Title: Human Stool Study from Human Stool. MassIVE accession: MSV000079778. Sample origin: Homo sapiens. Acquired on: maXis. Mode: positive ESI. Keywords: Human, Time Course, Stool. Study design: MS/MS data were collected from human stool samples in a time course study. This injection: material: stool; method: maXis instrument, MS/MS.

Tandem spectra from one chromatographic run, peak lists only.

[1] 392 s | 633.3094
BEGIN PEAKS
133.0590: 16
168.1011: 23
173.1300: 15
183.1036: 16
249.1555: 16
287.1337: 19
297.1496: 26
299.1307: 30
315.1597: 100
316.1602: 21
319.1578: 25
331.0680: 18
340.1679: 15
430.1584: 23
460.1954: 16
482.1993: 17
550.5521: 15
633.3083: 48
END PEAKS

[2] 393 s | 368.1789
BEGIN PEAKS
117.0709: 24
119.0833: 28
131.0826: 27
132.0081: 100
133.0986: 18
134.0040: 20
145.0201: 43
146.0222: 30
161.1336: 21
177.0465: 24
187.1453: 24
192.0321: 36
193.0272: 21
262.1567: 95
308.1546: 45
309.1629: 21
310.1475: 20
322.1743: 47
END PEAKS

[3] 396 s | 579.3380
BEGIN PEAKS
122.0673: 100
123.0742: 22
124.0833: 32
139.0933: 16
144.0425: 25
144.0717: 12
149.0777: 55
154.0398: 21
167.0864: 51
253.0998: 12
265.1008: 13
279.2189: 16
281.0981: 13
283.1179: 29
561.3301: 25
562.3300: 22
577.3303: 15
579.3361: 29
END PEAKS

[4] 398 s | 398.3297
BEGIN PEAKS
98.0937: 5
123.0375: 2
123.0772: 2
126.1324: 2
131.0959: 2
219.8349: 2
222.0330: 2
223.0857: 2
224.9958: 2
239.0643: 2
243.0826: 2
246.9062: 2
279.1578: 2
324.2298: 2
338.1158: 2
351.1507: 2
394.2946: 2
398.3293: 100
END PEAKS

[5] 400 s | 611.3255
BEGIN PEAKS
108.0751: 12
133.0843: 9
150.0887: 18
168.0968: 40
221.0842: 10
275.1701: 31
293.1770: 29
301.1456: 11
317.1403: 30
331.1601: 13
343.1584: 18
344.1607: 9
359.1578: 10
361.1656: 10
484.2304: 100
485.2312: 55
486.2425: 12
609.3151: 27
END PEAKS

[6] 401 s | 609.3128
BEGIN PEAKS
133.0814: 28
146.0929: 21
150.0881: 23
168.0988: 34
177.1062: 30
188.1016: 12
210.1103: 12
275.1656: 27
289.1502: 14
293.1791: 37
301.1460: 26
317.1440: 30
331.1570: 23
343.1559: 13
468.2397: 19
484.2303: 100
485.2313: 14
486.2395: 12
END PEAKS

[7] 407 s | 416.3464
BEGIN PEAKS
124.1097: 14
158.0960: 13
161.1319: 36
184.1125: 15
207.0164: 10
213.1326: 11
223.2023: 12
230.1188: 54
242.1216: 18
255.2087: 15
273.2157: 25
295.2219: 11
324.2425: 11
355.2543: 11
368.2003: 11
379.2915: 11
398.3384: 26
416.3454: 100
END PEAKS

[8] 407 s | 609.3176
BEGIN PEAKS
102.0651: 26
126.0910: 16
133.0832: 20
146.0939: 20
166.0858: 19
177.1103: 19
283.1383: 17
301.1561: 18
317.1483: 20
331.1642: 19
332.1636: 15
343.1598: 31
468.2439: 35
469.2445: 18
484.2378: 100
485.2395: 27
486.2530: 22
609.3130: 19
END PEAKS

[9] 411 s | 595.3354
BEGIN PEAKS
124.0805: 21
133.0807: 22
137.0579: 30
150.0878: 27
166.0768: 24
180.1000: 100
181.1021: 31
301.1515: 42
303.1569: 35
305.1791: 18
325.1101: 18
344.1634: 22
345.1734: 75
470.2504: 92
471.2552: 22
551.6406: 19
593.3148: 18
595.3420: 35
END PEAKS

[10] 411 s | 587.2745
BEGIN PEAKS
102.0671: 15
133.0835: 20
177.1117: 13
255.1413: 15
256.1554: 13
297.1103: 17
299.1315: 100
299.1759: 17
300.1349: 32
301.1464: 20
343.1203: 21
345.1474: 13
459.2759: 13
464.2119: 19
533.2345: 13
569.2474: 14
585.2562: 22
587.2722: 89
END PEAKS

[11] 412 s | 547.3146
BEGIN PEAKS
168.1015: 7
255.1432: 31
256.1452: 9
258.1624: 4
287.1613: 5
299.1669: 7
300.1740: 6
344.2318: 4
346.1802: 5
350.2173: 4
395.1447: 4
422.2343: 100
423.2385: 29
424.2447: 12
425.2497: 5
527.3139: 4
545.2941: 7
547.3151: 34
END PEAKS

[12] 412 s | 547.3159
BEGIN PEAKS
126.0883: 2
255.1439: 37
256.1447: 12
257.1553: 3
271.1425: 4
300.1766: 2
362.2097: 4
363.2223: 4
404.2221: 3
405.2245: 2
422.2339: 100
423.2382: 33
424.2384: 6
547.3157: 27
END PEAKS

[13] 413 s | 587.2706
BEGIN PEAKS
126.0888: 15
148.0679: 11
221.0584: 9
227.1126: 10
260.1205: 10
281.1224: 14
289.1916: 10
297.1158: 15
298.1084: 11
298.1317: 11
299.1320: 100
300.1315: 23
301.1407: 17
460.1901: 10
529.2620: 9
570.2761: 10
585.2534: 19
587.2745: 75
END PEAKS

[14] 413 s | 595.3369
BEGIN PEAKS
54.9214: 11
102.0678: 17
180.0976: 100
303.1655: 28
339.0951: 12
345.1113: 11
345.1777: 38
397.7867: 11
416.7108: 14
420.6887: 12
470.2523: 34
471.2646: 15
478.2015: 13
480.0027: 12
523.2612: 14
539.2779: 11
593.3080: 13
595.3361: 44
END PEAKS

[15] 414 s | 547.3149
BEGIN PEAKS
255.1429: 48
256.1466: 7
271.1400: 3
362.2160: 5
422.2333: 100
423.2364: 34
424.2393: 5
547.3145: 22
END PEAKS

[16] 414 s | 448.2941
BEGIN PEAKS
135.1153: 26
145.0995: 55
147.1134: 37
149.1301: 34
195.1155: 27
201.1581: 36
241.1561: 24
245.1485: 24
267.1134: 23
273.1802: 23
309.2475: 100
310.2528: 61
319.2361: 25
337.2446: 63
341.2272: 27
355.2531: 84
356.2589: 49
412.2789: 29
END PEAKS

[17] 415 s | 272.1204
BEGIN PEAKS
98.0541: 12
98.9729: 12
107.0784: 13
115.0528: 39
135.0401: 54
137.0775: 13
141.0514: 12
143.0478: 51
154.9793: 12
159.0379: 16
171.0405: 21
172.0651: 16
173.0573: 22
201.0498: 100
202.0557: 27
213.1244: 19
237.1273: 12
256.1472: 12
END PEAKS

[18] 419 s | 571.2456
BEGIN PEAKS
102.0665: 18
108.9606: 19
120.0789: 22
155.0672: 100
168.1040: 23
180.0986: 34
181.0228: 18
212.0724: 66
249.0808: 23
299.1261: 23
315.1417: 19
337.1071: 19
355.1035: 20
362.0820: 21
478.1697: 23
517.6882: 19
569.2928: 19
569.3696: 19
END PEAKS

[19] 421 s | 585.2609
BEGIN PEAKS
158.0783: 15
164.0669: 14
168.1014: 15
196.9333: 15
215.0941: 16
253.1302: 20
271.1000: 18
271.1413: 18
279.1532: 20
297.1152: 47
300.1460: 14
301.1471: 17
343.1277: 31
345.1305: 19
567.2567: 24
583.2335: 42
583.2521: 42
585.2585: 100
END PEAKS

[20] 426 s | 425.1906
BEGIN PEAKS
105.0702: 15
130.0621: 100
131.0662: 18
147.1090: 15
166.0790: 18
168.0957: 30
180.0978: 34
181.0984: 14
199.0306: 14
217.1860: 14
240.2220: 20
286.0253: 22
286.1233: 14
306.1272: 15
331.2070: 16
332.2047: 15
335.2295: 13
344.1278: 15
END PEAKS

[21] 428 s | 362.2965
BEGIN PEAKS
134.9874: 13
139.0965: 11
155.0722: 12
175.0221: 12
184.0408: 13
184.1568: 12
215.1017: 12
231.1003: 17
235.0627: 12
242.2068: 18
257.0789: 11
270.2358: 52
270.2772: 19
272.2430: 13
275.1287: 15
284.1127: 12
309.1364: 12
362.2942: 100
END PEAKS

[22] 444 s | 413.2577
BEGIN PEAKS
119.0824: 9
133.0938: 10
138.9633: 7
145.0979: 6
155.0837: 6
161.1293: 8
163.1440: 7
171.0392: 6
175.1528: 9
201.1482: 9
213.1728: 6
216.1770: 7
241.1239: 7
318.1270: 6
332.2199: 7
359.2772: 6
397.3025: 9
413.2546: 100
END PEAKS

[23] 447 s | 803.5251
BEGIN PEAKS
129.0658: 3
147.0418: 3
155.0661: 6
190.0790: 3
263.1170: 3
290.0949: 4
335.1573: 3
374.2691: 4
400.4872: 3
411.2384: 6
413.2564: 100
414.2578: 43
415.1548: 5
415.2687: 11
462.6729: 4
585.2784: 3
729.3082: 4
801.2756: 3
END PEAKS

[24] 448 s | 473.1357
BEGIN PEAKS
133.0963: 19
135.1101: 15
185.1701: 16
186.1343: 15
199.1480: 22
213.1569: 14
220.1758: 22
243.0381: 16
246.0720: 14
247.1458: 14
255.0927: 17
269.1842: 18
298.0952: 15
332.1944: 14
412.2500: 16
425.3251: 17
435.2281: 21
473.1345: 100
END PEAKS

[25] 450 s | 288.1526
BEGIN PEAKS
119.0867: 5
129.0556: 5
130.0794: 5
134.0562: 5
135.0413: 100
136.0440: 15
137.0555: 7
138.0872: 45
143.0709: 5
152.0580: 5
152.1061: 5
159.1120: 5
161.0536: 8
171.0417: 6
188.0837: 6
203.0631: 5
235.1272: 5
288.1526: 38
END PEAKS

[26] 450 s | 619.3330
BEGIN PEAKS
111.0809: 4
137.0464: 4
148.0693: 24
202.0802: 51
273.2038: 4
283.1732: 5
310.1402: 4
313.1380: 8
315.1594: 100
316.1667: 22
327.1638: 22
327.2217: 7
328.1675: 8
354.2236: 5
421.2148: 5
539.9973: 7
585.2516: 5
619.3325: 19
END PEAKS

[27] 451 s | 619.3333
BEGIN PEAKS
148.0689: 16
202.0795: 88
203.0818: 8
243.9283: 6
289.9561: 6
297.1111: 7
313.1535: 10
315.1599: 100
316.1611: 24
327.1617: 26
328.0700: 7
328.1586: 16
337.2238: 8
413.2570: 6
419.2042: 6
477.9739: 17
539.9947: 13
619.3397: 24
END PEAKS

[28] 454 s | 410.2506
BEGIN PEAKS
109.1003: 29
133.0957: 34
147.1141: 43
149.1280: 34
161.1294: 30
166.0863: 29
171.1130: 41
185.1225: 43
215.1741: 33
261.1805: 31
309.2531: 49
327.2613: 74
328.2589: 29
337.2442: 35
338.2479: 52
355.2550: 100
355.2963: 42
373.2695: 69
END PEAKS

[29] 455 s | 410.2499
BEGIN PEAKS
93.0709: 53
145.0962: 75
146.1012: 49
161.1293: 50
173.1323: 50
199.1465: 86
201.1556: 65
215.1774: 51
223.0702: 46
227.1709: 59
307.2353: 53
309.2495: 50
327.2613: 100
337.2427: 68
355.2597: 77
356.2580: 72
357.2703: 53
372.2710: 47
END PEAKS

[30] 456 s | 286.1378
BEGIN PEAKS
115.0523: 25
116.0570: 3
122.0954: 3
135.0418: 29
136.0448: 4
138.0907: 3
143.0466: 28
150.0868: 3
151.0955: 3
159.0415: 7
160.0420: 2
171.0412: 23
172.0413: 4
173.0564: 12
201.0504: 100
202.0525: 14
286.1364: 13
END PEAKS

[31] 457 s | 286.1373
BEGIN PEAKS
115.0525: 27
116.0545: 3
135.0417: 30
136.0448: 4
143.0461: 28
144.0491: 2
151.0950: 3
159.0407: 8
171.0404: 21
172.0449: 3
173.0560: 11
174.0581: 2
201.0502: 100
202.0529: 13
203.0576: 2
286.1375: 13
END PEAKS

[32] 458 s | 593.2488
BEGIN PEAKS
110.0671: 4
126.0902: 3
180.0971: 20
233.1501: 3
307.1775: 4
308.1179: 100
308.1906: 4
309.1222: 23
309.1930: 4
310.1276: 11
311.1294: 6
314.2069: 3
326.1284: 29
345.1708: 6
470.2479: 6
515.2528: 3
559.1915: 4
579.3036: 3
END PEAKS

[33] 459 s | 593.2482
BEGIN PEAKS
107.9689: 3
126.0901: 4
149.0951: 3
180.0976: 16
180.1304: 3
258.1077: 3
289.1696: 3
305.1245: 3
308.1183: 100
308.1782: 3
309.1220: 18
309.1807: 3
323.0449: 3
326.1253: 13
345.1675: 4
470.2555: 4
528.1646: 3
549.3778: 4
END PEAKS

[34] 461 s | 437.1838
BEGIN PEAKS
97.0608: 7
123.1142: 12
131.0810: 7
150.8307: 6
151.0456: 7
155.0601: 6
161.1241: 9
166.0484: 9
167.0694: 7
199.1439: 7
222.2035: 7
239.1183: 8
256.1284: 12
339.2084: 10
363.3098: 7
381.3372: 7
382.3221: 9
437.1855: 100
END PEAKS

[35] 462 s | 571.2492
BEGIN PEAKS
135.0429: 12
155.0671: 23
173.0550: 11
187.0355: 8
201.0503: 35
202.0498: 10
286.1360: 100
287.1400: 25
299.1838: 8
320.2288: 9
336.6579: 8
373.0988: 8
399.3023: 8
410.1228: 9
441.6794: 8
447.2360: 9
457.3221: 8
466.1472: 8
END PEAKS

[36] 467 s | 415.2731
BEGIN PEAKS
107.0843: 22
119.0839: 100
119.1048: 12
133.1000: 14
135.0795: 14
135.1146: 23
147.1130: 16
149.1288: 14
161.1300: 19
201.1603: 13
215.1727: 12
223.1627: 13
261.1775: 12
321.2519: 11
357.2686: 48
358.2747: 11
413.2584: 38
415.2737: 50
END PEAKS

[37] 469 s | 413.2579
BEGIN PEAKS
95.0843: 6
107.0843: 11
119.0845: 47
121.0992: 6
131.0882: 5
133.0988: 8
135.0802: 18
135.1142: 6
147.1194: 7
149.1264: 7
161.1255: 6
175.1454: 6
215.1752: 6
229.1863: 6
339.2547: 6
357.2706: 22
411.2397: 12
413.2588: 100
END PEAKS

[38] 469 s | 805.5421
BEGIN PEAKS
155.0664: 2
411.2402: 9
412.2526: 3
413.2581: 100
414.2612: 33
415.2697: 16
416.2747: 4
END PEAKS

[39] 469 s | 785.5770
BEGIN PEAKS
135.1158: 14
155.0682: 9
215.1756: 13
309.2516: 49
310.2539: 26
337.2465: 18
338.2516: 13
339.2605: 20
355.2551: 63
356.2577: 24
357.2697: 100
358.2721: 32
371.2503: 10
373.2660: 72
374.2707: 22
375.2805: 16
391.2732: 37
392.2801: 14
END PEAKS

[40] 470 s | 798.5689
BEGIN PEAKS
309.2501: 16
337.2467: 6
355.2543: 32
356.2600: 12
373.2656: 77
374.2701: 15
391.2758: 100
392.2787: 26
401.2461: 7
409.1650: 8
410.2500: 9
410.7477: 4
411.2447: 6
413.2567: 65
414.2619: 6
605.3848: 10
605.8856: 10
606.3871: 4
END PEAKS

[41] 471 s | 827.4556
BEGIN PEAKS
120.0800: 3
309.2502: 7
310.2551: 3
337.2429: 4
355.2549: 11
356.2608: 3
373.2649: 11
374.2652: 6
391.2768: 10
392.2745: 5
401.3280: 3
410.2478: 3
413.2598: 8
417.3455: 3
437.1836: 100
438.1885: 25
439.1949: 12
825.4875: 3
END PEAKS

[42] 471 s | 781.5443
BEGIN PEAKS
145.0982: 3
215.1749: 3
245.1473: 3
309.2509: 51
310.2548: 13
319.2357: 4
327.2593: 4
337.2451: 19
338.2489: 5
355.2551: 80
356.2585: 22
357.2646: 4
373.2659: 100
374.2687: 26
375.2713: 3
391.2761: 44
392.2788: 10
END PEAKS

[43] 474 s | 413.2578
BEGIN PEAKS
107.0857: 1
109.0958: 2
117.0648: 1
119.0840: 12
133.0591: 1
133.0982: 1
135.1140: 2
145.0982: 2
147.1124: 1
161.1300: 1
165.1200: 1
187.1434: 1
201.1556: 1
221.1469: 1
229.1530: 1
357.2706: 1
411.2177: 1
413.2570: 100
END PEAKS

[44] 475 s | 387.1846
BEGIN PEAKS
119.0820: 6
131.0829: 5
145.0983: 18
147.1124: 13
159.1151: 8
175.0118: 100
176.0159: 9
199.1434: 9
201.1559: 8
209.1253: 7
213.1581: 7
215.1720: 15
227.0406: 6
231.0723: 9
275.0602: 8
309.2492: 16
331.1231: 52
355.2569: 15
END PEAKS

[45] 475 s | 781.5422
BEGIN PEAKS
145.0982: 5
309.2505: 67
310.2526: 17
319.2347: 6
327.2591: 5
331.1212: 14
332.1247: 7
337.2441: 22
338.2466: 7
355.2550: 84
356.2586: 32
357.2647: 7
373.2651: 100
374.2682: 29
387.1852: 10
388.1877: 10
391.2741: 39
392.2789: 14
END PEAKS

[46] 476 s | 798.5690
BEGIN PEAKS
309.2497: 16
337.2473: 7
355.2545: 30
356.2591: 11
373.2643: 58
374.2663: 16
387.1873: 9
391.2753: 58
392.2755: 15
401.7479: 4
409.1648: 100
410.1688: 23
410.2472: 8
410.7498: 4
411.2404: 9
413.2573: 65
414.2608: 8
605.3821: 5
END PEAKS

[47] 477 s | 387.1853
BEGIN PEAKS
133.0972: 20
145.0981: 40
147.1147: 39
149.1306: 14
159.1133: 23
161.1295: 24
175.0120: 100
199.1448: 19
201.1611: 19
203.1405: 13
213.1594: 20
215.1750: 16
309.2501: 30
325.2441: 53
326.2496: 15
331.1266: 41
353.2422: 18
355.2532: 15
END PEAKS

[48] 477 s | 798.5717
BEGIN PEAKS
309.2503: 17
337.2470: 6
355.2549: 38
371.2523: 8
373.2647: 90
374.2686: 16
391.2758: 100
392.2780: 29
401.2498: 7
409.1649: 78
410.1691: 18
410.2473: 8
411.2410: 50
412.2415: 12
413.2562: 90
414.2644: 14
605.3831: 11
605.8865: 8
END PEAKS

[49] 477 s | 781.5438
BEGIN PEAKS
145.0976: 6
149.1322: 4
309.2519: 62
310.2517: 12
319.2361: 5
327.2609: 10
331.1227: 5
337.2437: 23
338.2494: 7
355.2553: 85
356.2571: 25
373.2646: 100
374.2683: 28
375.2766: 7
387.1833: 6
388.1860: 4
391.2768: 43
392.2793: 12
END PEAKS

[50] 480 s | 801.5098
BEGIN PEAKS
391.2761: 2
409.1671: 5
410.1666: 2
411.2412: 100
412.2451: 29
413.2567: 62
414.2601: 15
415.2651: 3
END PEAKS

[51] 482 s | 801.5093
BEGIN PEAKS
303.1270: 2
373.2664: 4
391.2807: 3
409.1641: 4
410.1775: 3
411.2417: 100
412.2450: 34
413.2565: 67
414.2613: 14
415.2666: 4
429.2526: 5
431.2665: 4
437.1852: 12
438.1810: 4
END PEAKS

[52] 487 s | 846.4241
BEGIN PEAKS
119.0841: 100
120.0874: 5
129.0524: 6
135.0779: 39
136.0809: 5
147.0612: 6
155.0679: 4
281.1321: 19
282.1355: 7
295.1093: 7
415.2047: 73
416.2072: 14
417.2087: 4
432.2181: 5
433.2383: 3
437.1849: 73
438.1864: 4
453.1746: 4
END PEAKS

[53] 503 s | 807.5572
BEGIN PEAKS
357.2706: 8
413.2584: 2
415.2732: 100
416.2760: 29
417.2778: 5
433.2832: 12
434.2853: 3
608.9030: 2
END PEAKS

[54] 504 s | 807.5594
BEGIN PEAKS
357.2712: 8
358.2742: 3
413.2577: 6
415.2741: 100
416.2769: 27
417.2802: 4
433.2831: 13
434.2859: 4
END PEAKS

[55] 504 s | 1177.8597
BEGIN PEAKS
339.2606: 7
340.2646: 2
357.2722: 100
358.2749: 29
359.2779: 4
375.2818: 20
376.2837: 6
393.2915: 3
767.5674: 2
785.5774: 9
786.5796: 6
787.5883: 2
END PEAKS

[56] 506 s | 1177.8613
BEGIN PEAKS
155.0680: 2
339.2610: 7
357.2714: 100
358.2747: 24
359.2786: 4
375.2815: 17
376.2863: 5
393.2967: 2
767.5671: 2
785.5764: 9
786.5817: 6
787.5819: 3
END PEAKS

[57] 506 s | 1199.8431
BEGIN PEAKS
155.0662: 5
413.2578: 22
414.2581: 8
415.2729: 100
416.2768: 28
417.2775: 5
433.2819: 9
434.2909: 2
807.5594: 14
808.5641: 8
809.5740: 3
END PEAKS

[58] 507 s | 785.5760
BEGIN PEAKS
135.1150: 3
175.1448: 2
195.1345: 3
215.1752: 4
221.1486: 3
243.2050: 2
247.1631: 3
275.1942: 3
337.2442: 4
339.2609: 10
340.2658: 4
355.2555: 13
356.2577: 5
357.2720: 100
358.2749: 28
359.2766: 4
373.2661: 7
375.2805: 4
END PEAKS

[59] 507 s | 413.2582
BEGIN PEAKS
91.0569: 3
104.0612: 3
105.0682: 4
107.0847: 11
109.1009: 3
115.0532: 3
117.0682: 5
119.0840: 100
120.0875: 12
133.0609: 6
135.0775: 14
145.0972: 3
147.1139: 4
243.1973: 4
355.2547: 8
357.2706: 6
358.2785: 4
413.2570: 50
END PEAKS

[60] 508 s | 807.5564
BEGIN PEAKS
357.2729: 2
358.2741: 3
413.2579: 100
414.2608: 32
415.2731: 82
416.2764: 25
417.2759: 4
433.2850: 10
434.2884: 4
449.2427: 2
END PEAKS
